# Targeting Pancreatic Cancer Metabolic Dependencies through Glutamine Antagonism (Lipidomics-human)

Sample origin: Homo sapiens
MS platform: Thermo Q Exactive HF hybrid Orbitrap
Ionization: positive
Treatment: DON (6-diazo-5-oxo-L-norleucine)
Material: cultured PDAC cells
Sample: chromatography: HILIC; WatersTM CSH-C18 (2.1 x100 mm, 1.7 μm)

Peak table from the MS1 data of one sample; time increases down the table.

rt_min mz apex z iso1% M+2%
6.83 172.1162 9.4e4 - - -
6.83 121.4603 9.1e4 - - -
6.83 77.7725 7.1e4 - - -
6.83 119.7690 6.6e4 - - -
6.83 125.1075 6.1e4 - - -
6.83 77.7711 6.1e4 - - -
6.83 77.7169 5.2e4 - - -
6.83 158.1176 5.2e4 - - -
6.83 77.7670 4.5e4 - - -
6.83 407.1377 4.3e4 - - -
6.83 166.1151 4.1e4 - - -
6.83 166.1124 4.1e4 - - -
6.83 93.0408 3.9e4 - - -
6.83 143.0816 3.7e4 - - -
6.83 331.1285 3.7e4 - - -
6.83 578.1539 3.6e4 - - -
6.83 104.0620 3.3e4 - - -
6.83 786.5993 3.2e4 - - -
6.83 77.7365 2.9e4 - - -
6.83 758.5676 2.9e4 - - -
6.83 417.0570 2.7e4 - - -
6.83 166.1694 2.6e4 - - -
6.83 121.4570 2.6e4 - - -
6.83 77.7516 2.5e4 - - -
6.83 121.4519 2.4e4 - - -
6.83 166.0588 2.4e4 - - -
6.83 166.1417 2.3e4 - - -
6.83 248.1695 2.3e4 - - -
6.86 220.0771 1.6e5 - - -
6.86 140.0794 1.6e5 - - -
6.86 77.7403 1.3e5 - - -
6.86 121.4843 1.2e5 - - -
6.86 77.7284 1.1e5 - - -
6.86 123.9550 8.3e4 - - -
6.86 236.0728 7.1e4 - - -
6.86 174.1067 6.2e4 - - -
6.86 77.7164 6.0e4 - - -
6.86 244.0633 5.8e4 - - -
6.86 732.5520 5.1e4 - - -
6.86 77.7672 4.8e4 - - -
6.86 760.5834 4.6e4 - - -
6.86 121.4952 4.6e4 - - -
6.86 121.5179 4.4e4 - - -
6.86 77.7269 4.0e4 - - -
6.86 166.5950 3.9e4 - - -
6.86 77.7586 3.6e4 - - -
6.86 77.7843 3.2e4 - - -
6.86 191.1108 3.1e4 - - -
6.86 77.7439 3.0e4 - - -
6.86 121.5516 3.0e4 - - -
6.86 199.1804 3.0e4 - - -
6.86 127.1231 2.9e4 - - -
6.86 77.7416 2.9e4 - - -
6.86 93.4821 2.9e4 - - -
6.86 241.1281 2.8e4 - - -
6.86 77.7571 2.8e4 - - -
6.86 93.4799 2.7e4 - - -
6.86 566.1995 2.7e4 - - -
6.86 215.9745 2.7e4 - - -
6.86 77.7786 2.5e4 - - -
6.86 364.2687 2.4e4 - - -
6.88 121.4634 2.0e5 - - -
6.88 77.7393 1.8e5 - - -
6.88 158.0899 1.5e5 - - -
6.88 102.0469 1.5e5 - - -
6.88 212.1495 1.4e5 - - -
6.88 77.0391 1.4e5 - - -
6.88 294.1542 1.3e5 - - -
6.88 369.1113 1.3e5 1 21 -
6.88 77.7732 1.3e5 - - -
6.88 121.4410 1.1e5 - - -
6.88 121.1078 1.0e5 - - -
6.88 105.0703 9.8e4 - - -
6.88 199.1164 8.6e4 - - -
6.88 207.1128 8.5e4 - - -
6.88 98.0781 7.9e4 - - -
6.88 178.1179 6.5e4 - - -
6.88 121.5294 6.2e4 - - -
6.88 77.7626 6.0e4 - - -
6.88 121.4188 5.8e4 - - -
6.88 544.2175 5.8e4 - - -
6.88 534.1903 5.6e4 - - -
6.88 486.1270 5.5e4 - - -
6.88 404.2173 5.2e4 - - -
6.88 121.5316 5.2e4 - - -
6.88 77.7504 4.2e4 - - -
6.88 79.0546 4.1e4 - - -
6.88 215.0941 3.7e4 - - -
6.88 121.4692 3.5e4 - - -
6.88 556.1721 3.1e4 - - -
6.88 93.4835 2.9e4 - - -
6.88 78.0468 2.9e4 - - -
6.88 584.1706 2.8e4 - - -
6.88 121.5014 2.8e4 - - -
6.88 327.2008 2.7e4 - - -
6.88 86.9678 2.6e4 - - -
6.88 207.0433 2.5e4 - - -
6.88 410.1373 2.3e4 - - -
6.88 77.7057 2.3e4 - - -
6.90 77.7617 1.8e5 - - -
6.90 152.1076 1.7e5 - - -
6.90 93.0705 1.4e5 - - -
6.90 121.0649 1.3e5 3 18 -
6.90 77.7278 1.2e5 - - -
6.90 121.4412 1.0e5 - - -
6.90 103.0358 9.6e4 - - -
6.90 77.7386 9.6e4 - - -
6.90 148.0758 8.0e4 - - -
6.90 83.0611 8.0e4 - - -
6.90 397.1103 7.5e4 - - -
6.90 166.5962 7.4e4 - - -
6.90 391.0932 6.8e4 - - -
6.90 120.3944 6.1e4 - - -
6.90 178.0862 5.8e4 - - -
6.90 379.1386 5.5e4 - - -
6.90 269.0260 5.5e4 - - -
6.90 121.4969 5.0e4 - - -
6.90 282.2171 4.6e4 - - -
6.90 127.0980 4.5e4 - - -
6.90 166.1180 4.2e4 - - -
6.90 121.5189 4.1e4 - - -
6.90 120.0966 4.1e4 - - -
6.90 104.0621 3.9e4 - - -
6.90 415.0592 3.9e4 - - -
6.90 118.0423 3.9e4 - - -
6.90 102.0343 3.8e4 - - -
6.90 77.7431 3.7e4 - - -
6.90 226.0239 3.7e4 - - -
6.90 77.7345 3.3e4 - - -
6.90 220.2110 3.0e4 - - -
6.90 77.7849 2.9e4 - - -
6.90 77.7790 2.9e4 - - -
6.90 123.0812 2.9e4 - - -
6.90 120.0458 2.7e4 - - -
6.90 119.9876 2.5e4 - - -
6.90 95.0497 2.5e4 - - -
6.90 111.0603 2.5e4 - - -
6.90 77.7958 2.3e4 - - -
6.92 121.4853 1.4e5 - - -
6.92 245.0595 1.3e5 - - -
6.92 198.0954 1.3e5 - - -
6.92 114.0730 1.3e5 - - -
6.92 485.9438 1.1e5 - - -
6.92 214.0989 8.9e4 - - -
6.92 77.7284 7.9e4 - - -
6.92 165.5789 7.9e4 - - -
6.92 121.5298 7.8e4 - - -
6.92 77.7563 5.7e4 - - -
6.92 165.6187 5.0e4 - - -
6.92 213.0944 4.9e4 - - -
6.92 166.0602 4.6e4 - - -
6.92 119.7935 4.6e4 - - -
6.92 166.5559 4.2e4 - - -
6.92 108.0529 4.1e4 - - -
6.92 204.0422 3.8e4 - - -
6.92 120.3697 3.8e4 - - -
6.92 127.1233 3.8e4 - - -
6.92 77.7054 3.1e4 - - -
6.92 77.7446 3.0e4 - - -
6.92 121.4669 2.9e4 - - -
6.92 166.1200 2.8e4 - - -
6.92 121.4996 2.8e4 - - -
6.92 393.0778 2.7e4 - - -
6.92 77.7684 2.3e4 - - -
6.92 724.8107 2.3e4 - - -
6.95 194.0846 1.6e5 - - -
6.95 119.0736 8.9e4 - - -
6.95 102.0554 5.5e4 - - -
6.95 77.7740 5.1e4 - - -
6.95 313.1755 3.4e4 - - -
6.95 316.1363 2.5e4 - - -
6.95 123.0918 2.2e4 - - -
6.97 77.7619 1.4e5 - - -
6.97 286.0859 6.4e4 - - -
6.97 115.0870 4.9e4 - - -
6.97 261.1206 4.2e4 - - -
6.97 384.0669 3.2e4 - - -
6.97 217.1073 3.0e4 - - -
6.97 250.1284 2.7e4 - - -
6.97 113.0712 2.2e4 - - -
6.99 114.0553 2.0e5 - - -
6.99 276.1436 6.3e4 - - -
6.99 148.0605 5.8e4 - - -
6.99 211.0539 5.8e4 - - -
6.99 421.1370 5.2e4 - - -
6.99 252.0486 4.2e4 - - -
6.99 285.0519 3.4e4 - - -
6.99 168.0655 3.0e4 - - -
6.99 164.0379 2.7e4 - - -
6.99 219.0474 2.6e4 - - -
7.01 176.1565 1.6e5 - - -
7.01 212.1516 1.3e5 - - -
7.01 129.1317 1.2e5 - - -
7.01 168.0690 1.0e5 - - -
7.01 146.1653 4.8e4 - - -
7.01 116.0711 4.3e4 - - -
7.01 401.1207 3.2e4 - - -
7.01 176.0922 2.9e4 - - -
7.01 234.1234 2.4e4 - - -
7.01 216.2262 2.3e4 - - -
